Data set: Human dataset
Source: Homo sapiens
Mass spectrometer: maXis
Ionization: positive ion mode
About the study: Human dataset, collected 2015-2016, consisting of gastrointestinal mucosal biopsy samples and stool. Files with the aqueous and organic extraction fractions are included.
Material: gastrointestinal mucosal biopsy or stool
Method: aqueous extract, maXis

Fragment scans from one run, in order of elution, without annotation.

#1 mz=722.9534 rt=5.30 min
  102.069   1968
  124.083   1501
  129.104   1192
  133.088   10000
  144.078   2107
  155.099   1467
  166.092   1589
  177.114   6299
  188.104   1266
  221.140   3433

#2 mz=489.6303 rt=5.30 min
  102.069   3967
  124.082   2954
  133.088   10000
  144.078   1171
  146.095   2012
  155.101   1300
  166.092   616
  175.097   609
  177.114   4246
  221.140   760

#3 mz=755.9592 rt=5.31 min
  124.082   1174
  133.088   10000
  144.078   5063
  146.096   932
  166.092   4829
  177.114   9619
  188.105   3337
  210.118   1545
  221.140   2856
  232.132   1065

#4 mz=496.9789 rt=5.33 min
  102.069   3560
  124.082   2834
  131.071   1021
  133.087   10000
  144.079   2286
  146.095   2189
  155.101   1437
  177.114   6284
  221.141   1572
  437.239   1229

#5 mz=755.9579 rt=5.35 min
  102.070   1768
  124.082   1958
  133.087   10000
  144.078   2783
  155.102   2490
  166.092   2159
  175.098   1121
  177.114   7695
  188.105   1744
  221.141   2328

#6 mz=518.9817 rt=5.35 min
  102.068   2214
  124.082   1836
  133.088   10000
  144.078   3997
  146.095   1483
  152.062   1360
  166.092   2374
  177.114   7749
  188.104   1226
  221.141   2443

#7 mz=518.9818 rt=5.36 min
  102.069   2169
  124.082   2739
  133.087   10000
  144.078   3931
  146.096   1332
  155.101   1582
  166.091   2208
  177.114   7197
  196.086   1127
  221.140   1104

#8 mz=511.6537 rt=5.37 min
  102.069   4856
  124.082   3584
  131.073   1134
  133.088   10000
  144.078   2159
  146.094   1843
  155.101   1575
  166.092   1499
  177.114   8413
  221.140   1860

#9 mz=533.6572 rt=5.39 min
  102.069   2952
  124.082   1924
  133.087   10000
  144.078   4771
  146.094   1461
  152.060   1466
  166.092   3459
  177.114   7388
  188.105   1344
  221.141   2056

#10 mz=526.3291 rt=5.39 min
  102.069   4543
  124.082   3738
  133.087   10000
  144.078   2783
  146.095   2056
  155.101   1180
  166.091   2098
  177.114   6797
  221.141   1621
  349.188   913

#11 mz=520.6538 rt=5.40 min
  102.069   4529
  111.074   732
  124.082   3206
  131.072   683
  133.087   10000
  134.090   899
  146.095   1624
  155.100   1404
  177.113   5913
  221.140   642

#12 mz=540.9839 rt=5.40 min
  102.069   2891
  124.082   2191
  133.087   10000
  144.079   5483
  146.095   1477
  155.100   1100
  166.091   3267
  177.114   7935
  188.105   2032
  221.140   2042

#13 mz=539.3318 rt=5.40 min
  102.069   2998
  124.082   2274
  133.087   10000
  144.078   3833
  146.095   1672
  155.101   1700
  166.091   2710
  177.113   7017
  188.104   1096
  221.140   1820

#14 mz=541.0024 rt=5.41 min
  102.069   3184
  124.082   2834
  133.087   10000
  144.078   2866
  146.095   2104
  155.101   1113
  166.091   1749
  177.114   6187
  188.105   934
  221.140   1170

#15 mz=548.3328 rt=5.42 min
  102.069   1744
  124.082   1371
  133.087   10000
  144.078   4646
  146.095   941
  155.101   1082
  166.091   2622
  177.114   6572
  188.105   1158
  221.139   2184

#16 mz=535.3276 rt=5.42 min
  102.069   4165
  111.074   673
  124.082   2620
  133.087   10000
  134.091   684
  144.078   1183
  146.095   1046
  155.101   1743
  177.113   4543
  221.140   582

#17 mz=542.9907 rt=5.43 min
  102.069   3965
  124.082   2869
  133.088   10000
  144.078   2817
  146.095   2152
  155.100   1461
  166.091   1454
  177.114   6118
  221.139   1455
  525.292   963

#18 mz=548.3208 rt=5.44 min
  102.067   3826
  124.079   2445
  133.085   10000
  144.076   1676
  146.092   1656
  155.098   1475
  166.088   1041
  177.110   6489
  188.100   778
  221.135   1290

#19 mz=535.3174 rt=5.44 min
  102.067   3909
  124.079   3828
  133.085   10000
  134.088   894
  144.075   738
  146.093   1616
  155.097   1317
  166.088   619
  177.110   4749
  221.135   632

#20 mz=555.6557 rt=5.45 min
  102.067   2440
  124.079   2386
  133.084   10000
  144.075   3457
  146.092   1666
  155.097   1172
  166.088   1985
  177.110   7871
  188.100   794
  221.135   1887

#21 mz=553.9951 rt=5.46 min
  102.067   2986
  124.079   3787
  133.084   10000
  134.087   639
  144.075   1968
  146.092   1893
  155.097   2001
  166.088   1318
  177.110   6631
  221.136   1609

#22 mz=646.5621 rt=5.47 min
  110.069   5537
  120.079   6709
  136.073   10000
  147.110   2496
  209.099   3003
  248.155   5625
  266.119   3105
  337.191   3162
  446.251   5376
  622.281   3547

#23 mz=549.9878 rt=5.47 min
  102.065   4011
  111.070   708
  124.078   3503
  133.083   10000
  134.087   764
  144.073   983
  146.090   1292
  155.096   1466
  166.086   824
  177.108   4631

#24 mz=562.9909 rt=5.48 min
  102.065   3691
  124.078   3486
  131.066   901
  133.083   10000
  144.074   2230
  146.091   2170
  155.095   1705
  166.086   1368
  177.108   7627
  221.135   1378

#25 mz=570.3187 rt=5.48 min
  102.065   3372
  124.078   2756
  133.083   10000
  144.074   3440
  146.090   1998
  166.086   2131
  168.103   1140
  177.108   7070
  188.099   1272
  221.134   1671

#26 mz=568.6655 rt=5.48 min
  102.065   3665
  124.078   3103
  133.083   10000
  144.073   3215
  146.090   1853
  155.095   1642
  166.086   1853
  177.108   6377
  188.099   1073
  221.133   1544

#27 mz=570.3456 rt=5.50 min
  102.067   3708
  124.080   2656
  133.085   10000
  144.076   3367
  146.093   1826
  155.098   1411
  166.088   1526
  177.111   5923
  221.137   1556
  393.206   904

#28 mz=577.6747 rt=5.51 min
  102.067   3281
  124.080   2329
  133.085   10000
  144.076   2351
  146.093   1499
  155.098   1235
  166.088   1527
  177.111   5654
  188.101   777
  221.136   1322

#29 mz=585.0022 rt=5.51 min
  102.067   2009
  124.079   2305
  133.085   10000
  144.075   4648
  146.092   1768
  155.097   1523
  166.089   2664
  177.111   6865
  188.102   2063
  221.137   1672

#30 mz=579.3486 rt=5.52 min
  102.068   4377
  124.080   2896
  133.086   10000
  134.089   886
  144.077   1587
  146.093   2136
  155.099   1730
  166.089   1067
  177.111   4924
  221.138   1293

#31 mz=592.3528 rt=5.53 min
  102.067   2759
  124.081   1656
  133.086   10000
  144.076   5396
  146.093   1636
  155.098   1675
  166.090   3428
  177.112   7891
  188.102   2148
  221.138   2307

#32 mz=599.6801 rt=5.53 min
  102.068   1626
  124.081   1613
  133.086   9653
  144.076   7354
  146.093   2045
  166.090   6558
  177.111   10000
  188.103   2847
  210.115   2319
  221.138   2639

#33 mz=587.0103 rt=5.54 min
  102.068   3567
  124.080   2886
  133.086   10000
  144.077   3003
  146.093   1763
  155.099   1738
  166.090   2185
  177.112   5732
  178.115   807
  221.138   1542

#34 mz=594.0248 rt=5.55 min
  102.068   3315
  124.081   2966
  133.086   10000
  134.089   771
  144.077   1497
  146.094   1901
  155.099   1367
  166.090   840
  177.113   5103
  221.139   1111

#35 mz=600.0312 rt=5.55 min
  102.068   3374
  124.081   1936
  133.086   10000
  144.077   3713
  146.094   1776
  155.099   1489
  166.090   2441
  177.112   7021
  188.103   1404
  221.138   1504

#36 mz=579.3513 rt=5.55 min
  102.067   3296
  124.081   2216
  133.086   10000
  144.077   1215
  146.094   1240
  155.099   1466
  166.090   688
  177.112   3428
  178.113   720
  221.141   882

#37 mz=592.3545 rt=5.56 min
  102.068   3252
  124.081   2607
  133.086   10000
  134.090   651
  144.077   952
  146.093   2218
  155.100   1754
  166.090   782
  177.112   4294
  221.137   864

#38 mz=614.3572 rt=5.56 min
  133.086   10000
  144.077   8120
  146.094   2079
  155.100   1780
  166.090   5981
  177.112   8379
  188.103   4055
  210.117   2067
  221.138   2683
  232.130   1449

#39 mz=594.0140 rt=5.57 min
  102.066   4294
  124.078   3330
  133.083   10000
  134.087   787
  144.073   1538
  146.090   2632
  155.095   2051
  166.086   701
  177.108   6147
  221.133   1220

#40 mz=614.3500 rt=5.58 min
  102.066   2058
  124.077   2007
  133.083   10000
  144.074   4624
  146.090   2615
  155.095   1799
  166.087   2786
  177.108   6978
  188.099   1823
  221.134   3020

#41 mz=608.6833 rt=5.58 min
  102.066   4592
  124.078   4023
  133.083   10000
  144.073   1578
  146.090   1903
  155.095   1724
  166.086   1009
  177.108   5181
  188.099   876
  221.133   953

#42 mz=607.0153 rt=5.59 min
  102.066   2732
  124.078   2874
  133.083   10000
  144.073   1323
  146.090   1633
  155.096   1689
  166.086   925
  168.102   623
  177.108   5103
  221.133   1129

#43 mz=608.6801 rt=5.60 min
  102.064   4961
  124.076   3430
  131.065   900
  133.081   10000
  144.072   1335
  146.089   1743
  155.093   2061
  166.084   881
  177.106   4666
  221.129   1086

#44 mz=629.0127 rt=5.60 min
  102.064   2263
  124.076   2323
  133.081   10000
  144.072   4468
  146.088   1738
  155.093   1979
  166.084   3459
  177.105   8042
  188.096   2844
  221.130   2291

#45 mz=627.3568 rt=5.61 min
  102.065   2742
  124.076   2866
  133.081   10000
  144.072   3306
  146.089   2142
  155.094   1332
  166.084   2174
  177.106   7856
  188.097   1768
  221.130   2096

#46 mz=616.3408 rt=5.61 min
  102.064   3291
  124.075   2563
  133.082   10000
  134.085   1008
  144.072   3308
  146.089   2389
  155.093   1050
  166.084   1819
  177.105   7173
  221.130   1803

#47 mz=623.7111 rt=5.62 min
  102.068   424
  124.080   362
  133.086   1091
  177.112   508
  393.970   266
  455.987   239
  477.989   443
  540.006   1138
  558.016   401
  622.030   10000

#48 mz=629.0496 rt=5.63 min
  102.067   3411
  124.080   2532
  133.086   10000
  144.077   3896
  146.094   1879
  155.098   1368
  166.089   2272
  177.112   7461
  188.104   1191
  221.138   1669

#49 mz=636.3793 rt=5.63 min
  102.068   3738
  124.081   3403
  133.086   10000
  144.076   1914
  146.093   2805
  155.099   2321
  166.090   1919
  177.112   6973
  188.103   1646
  221.138   1714

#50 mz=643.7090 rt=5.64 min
  102.067   3232
  124.081   2986
  133.086   10000
  144.077   4707
  146.093   1990
  155.099   2114
  166.090   4065
  177.112   7046
  188.103   1945
  221.138   2267

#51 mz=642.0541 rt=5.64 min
  102.067   2345
  124.080   3315
  133.086   10000
  144.077   3181
  146.094   1758
  155.099   2527
  166.089   2153
  177.112   6250
  188.103   1486
  221.138   1733

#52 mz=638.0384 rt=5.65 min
  102.065   3574
  124.077   3110
  133.083   10000
  134.086   817
  144.073   1169
  146.090   1833
  155.095   2083
  166.086   1060
  177.108   4526
  221.134   1110

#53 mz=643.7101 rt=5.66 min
  102.066   3162
  124.078   2354
  133.083   10000
  144.074   2832
  146.089   2253
  155.095   1642
  166.086   3267
  175.092   1082
  177.108   5840
  221.135   1592

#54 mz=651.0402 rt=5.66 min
  102.066   2988
  124.078   3579
  133.083   10000
  144.073   2539
  146.090   2161
  155.096   2015
  166.085   1201
  177.108   6221
  178.110   1038
  221.133   1415

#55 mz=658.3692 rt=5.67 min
  102.065   2477
  124.078   1913
  133.083   10000
  144.073   3879
  146.090   1694
  155.095   1536
  166.086   2229
  177.108   6372
  188.098   1874
  221.133   1323

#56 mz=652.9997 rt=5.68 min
  102.058   3904
  124.068   3625
  133.073   10000
  134.076   818
  144.064   1271
  146.079   2129
  155.083   2073
  166.075   921
  177.095   5439
  221.116   1013

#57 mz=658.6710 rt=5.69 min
  102.058   3638
  124.068   2698
  133.073   10000
  144.063   3057
  146.079   3018
  166.074   2817
  168.089   1486
  177.095   6709
  188.085   1519
  221.116   2239

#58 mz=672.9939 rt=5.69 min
  102.058   1924
  124.068   2561
  133.073   10000
  144.063   3884
  146.080   1633
  155.084   1879
  166.073   3018
  177.095   6128
  188.085   1746
  221.116   1848

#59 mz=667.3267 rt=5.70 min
  102.056   4937
  124.066   3040
  133.071   10000
  134.073   840
  144.060   1700
  146.077   2678
  155.081   2125
  166.072   1030
  177.092   6558
  221.113   1146

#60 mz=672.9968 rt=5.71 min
  102.056   2517
  124.066   2705
  133.071   10000
  144.060   4053
  146.076   2335
  155.081   1798
  166.071   3347
  177.092   6470
  188.082   1927
  221.113   2856

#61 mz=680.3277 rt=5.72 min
  102.056   3074
  124.067   3186
  131.054   967
  133.071   10000
  144.060   2120
  146.077   1426
  155.080   1266
  166.071   916
  177.092   6030
  221.112   1349

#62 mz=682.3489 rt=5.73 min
  102.058   5518
  124.069   4604
  133.074   10000
  144.064   2297
  146.080   2249
  155.084   1851
  166.074   1164
  168.091   1155
  177.095   6831
  221.117   1288

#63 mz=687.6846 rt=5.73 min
  102.058   2690
  124.069   1934
  133.074   10000
  144.064   3284
  146.081   1610
  155.083   1802
  166.074   3250
  177.096   6040
  188.085   1516
  221.117   2028

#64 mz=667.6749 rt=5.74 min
  102.058   3735
  124.069   3555
  133.073   10000
  144.063   2050
  146.080   2301
  155.084   2308
  166.074   1431
  177.095   7051
  221.117   1918
  621.969   1324

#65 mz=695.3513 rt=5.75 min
  102.058   3521
  124.069   2910
  133.073   10000
  144.063   1426
  146.080   1610
  155.084   2168
  166.074   1233
  175.079   1005
  177.096   5386
  221.118   1035

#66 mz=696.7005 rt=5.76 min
  102.060   3755
  124.072   4224
  133.076   10000
  144.067   1815
  146.083   2118
  155.087   1636
  166.077   1726
  177.099   6069
  199.111   1285
  221.122   1605

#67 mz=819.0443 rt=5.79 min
  110.068   2040
  120.077   2018
  171.109   2595
  199.102   4014
  221.106   1938
  282.137   1509
  318.157   10000
  319.161   1667
  337.189   1802
  365.184   2123

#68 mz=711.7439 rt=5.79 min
  102.065   4019
  124.077   2898
  133.082   10000
  144.073   1158
  146.090   2070
  155.095   1938
  166.086   869
  177.107   5415
  188.097   1038
  221.133   1232

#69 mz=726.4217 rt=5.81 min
  102.065   4966
  124.077   3730
  133.083   10000
  144.073   2798
  146.090   3367
  155.095   3845
  177.107   7554
  188.099   1396
  199.120   1984
  221.133   1405

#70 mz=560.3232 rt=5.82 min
  102.065   3755
  124.077   2876
  133.083   10000
  144.073   2708
  146.090   2412
  155.095   1726
  166.085   2032
  168.103   1190
  177.107   7222
  221.133   1835

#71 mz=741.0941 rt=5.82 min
  102.065   3032
  124.078   3467
  133.083   10000
  144.074   1074
  146.090   2067
  155.094   1949
  166.086   991
  177.108   5103
  188.098   1323
  221.133   2198

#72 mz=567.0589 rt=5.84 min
  102.062   5469
  124.073   4031
  131.062   696
  133.078   10000
  144.068   2069
  146.085   2637
  155.090   1561
  166.079   1120
  177.102   5205
  221.125   850

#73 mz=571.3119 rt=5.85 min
  102.061   4653
  124.074   3577
  133.079   10000
  144.069   2433
  146.085   2097
  155.090   1239
  166.080   1193
  168.096   936
  177.102   5747
  221.124   1493

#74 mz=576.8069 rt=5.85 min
  102.062   3972
  124.074   4480
  133.078   10000
  144.069   1753
  146.085   2029
  155.089   1638
  166.080   1644
  168.097   928
  177.102   5298
  221.126   992

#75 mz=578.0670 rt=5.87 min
  102.062   4512
  124.074   4082
  133.079   10000
  144.068   1538
  146.085   2250
  155.090   1639
  166.080   818
  168.097   743
  177.102   5083
  221.126   1153

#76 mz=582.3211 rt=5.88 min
  102.062   4800
  124.074   4602
  133.079   10000
  144.069   2749
  146.086   3013
  155.090   1635
  166.081   1350
  168.097   1177
  177.102   6196
  221.126   1405

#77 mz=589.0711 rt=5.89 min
  102.062   4661
  124.073   3833
  133.078   10000
  144.068   1686
  146.085   2334
  155.090   1638
  166.081   1048
  168.097   716
  177.101   5840
  221.125   1466

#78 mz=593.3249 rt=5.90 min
  102.062   3306
  124.074   4067
  133.078   10000
  144.068   2133
  146.085   2773
  155.089   1746
  166.079   1354
  177.101   5825
  188.091   971
  221.125   1364

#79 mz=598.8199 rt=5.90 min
  102.061   4336
  124.074   3748
  133.078   10000
  144.068   1271
  146.085   2236
  155.089   2068
  166.080   867
  177.101   4683
  188.090   673
  221.125   930

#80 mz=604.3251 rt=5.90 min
  102.062   4370
  124.073   3271
  133.078   10000
  144.069   2656
  146.085   2125
  155.089   1605
  166.080   1724
  177.101   6401
  188.091   1082
  221.125   1290

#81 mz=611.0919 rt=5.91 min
  102.063   4158
  124.075   3179
  133.080   10000
  144.070   1721
  146.087   2189
  155.092   1423
  166.082   1153
  168.099   905
  177.105   6104
  221.128   1112

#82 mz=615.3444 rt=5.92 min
  102.064   3911
  124.075   3425
  133.080   10000
  144.070   2539
  146.087   2224
  155.092   1433
  166.082   1747
  177.105   6826
  188.094   1044
  221.128   1490

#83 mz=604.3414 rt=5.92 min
  102.063   3950
  124.075   4658
  133.080   10000
  144.070   2417
  146.087   2148
  155.092   1560
  166.084   1075
  168.099   1172
  177.105   5303
  221.129   1837

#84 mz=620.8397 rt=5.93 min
  102.063   3972
  124.075   2683
  133.080   10000
  144.071   2050
  146.087   2150
  155.092   1709
  166.082   1691
  177.104   6162
  477.968   1727
  539.982   3594

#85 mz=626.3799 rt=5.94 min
  102.068   4431
  124.080   3872
  133.086   10000
  144.077   2330
  146.093   1805
  155.099   1521
  166.089   1810
  177.112   5552
  221.138   1659
  623.032   1492

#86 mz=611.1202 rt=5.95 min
  102.068   4690
  124.081   3987
  133.086   10000
  134.089   925
  144.076   1503
  146.093   3630
  155.099   1547
  166.090   837
  177.112   5776
  221.137   1400

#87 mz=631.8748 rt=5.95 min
  102.068   3811
  124.081   2939
  133.086   10000
  144.076   2012
  146.094   2487
  155.099   1742
  166.090   1903
  177.112   5771
  188.103   750
  221.138   1227

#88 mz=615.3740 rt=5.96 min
  102.067   4431
  124.080   4075
  133.086   10000
  144.077   2605
  146.094   2795
  155.098   1365
  166.089   1458
  177.112   4463
  188.103   1094
  221.138   1603

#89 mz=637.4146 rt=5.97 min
  102.072   4329
  124.086   3921
  133.092   10000
  144.083   2158
  146.100   2563
  155.105   2010
  166.096   1753
  168.113   1068
  177.119   6606
  221.148   1514

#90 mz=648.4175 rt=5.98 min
  102.072   3708
  124.086   3772
  133.092   10000
  144.083   2749
  146.100   2502
  155.106   2101
  166.097   1802
  177.119   6689
  188.111   1151
  221.147   1948

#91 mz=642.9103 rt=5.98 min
  102.072   4070
  124.086   3838
  133.092   10000
  144.083   984
  146.100   2179
  155.105   1544
  166.097   771
  168.114   695
  177.120   4900
  221.147   916

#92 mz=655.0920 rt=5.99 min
  102.059   4321
  124.070   4504
  133.075   10000
  144.065   1225
  146.082   2299
  155.086   1534
  166.076   898
  168.092   757
  177.098   5039
  221.120   1183

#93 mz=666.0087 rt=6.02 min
  102.046   3730
  124.053   3933
  133.057   10000
  134.060   629
  144.045   648
  146.062   2520
  155.065   2103
  168.070   732
  177.073   4836
  221.090   956

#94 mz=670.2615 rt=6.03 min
  102.045   3760
  124.054   2659
  133.057   10000
  144.046   2109
  146.062   2476
  155.065   1222
  166.053   1022
  168.070   850
  177.073   5771
  221.090   1517

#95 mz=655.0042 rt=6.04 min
  102.046   4602
  117.066   782
  124.054   3318
  133.057   10000
  134.060   802
  144.045   786
  146.061   3223
  155.064   1948
  177.073   4712
  221.090   956

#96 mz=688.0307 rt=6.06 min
  102.048   3560
  124.056   4253
  133.060   10000
  134.063   571
  146.065   2340
  155.068   1758
  168.073   720
  177.077   4609
  199.085   682
  221.094   826

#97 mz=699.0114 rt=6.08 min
  102.044   4412
  124.052   4106
  133.055   10000
  146.060   2581
  155.063   2090
  168.067   531
  175.054   596
  177.071   4822
  178.073   515
  221.087   822

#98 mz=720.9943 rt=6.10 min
  102.041   3831
  117.060   523
  124.048   4021
  133.051   10000
  146.055   2507
  155.058   2059
  168.062   673
  177.065   5312
  199.072   620
  221.079   1070

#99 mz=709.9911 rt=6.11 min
  102.041   4319
  117.060   591
  124.048   3848
  133.051   10000
  146.054   2783
  155.058   1848
  168.062   841
  175.049   607
  177.065   4827
  221.079   955

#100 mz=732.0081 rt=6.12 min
  102.042   4209
  124.049   4321
  131.037   585
  133.053   10000
  146.057   3062
  155.059   2213
  168.064   853
  175.052   610
  177.067   4973
  221.082   1040
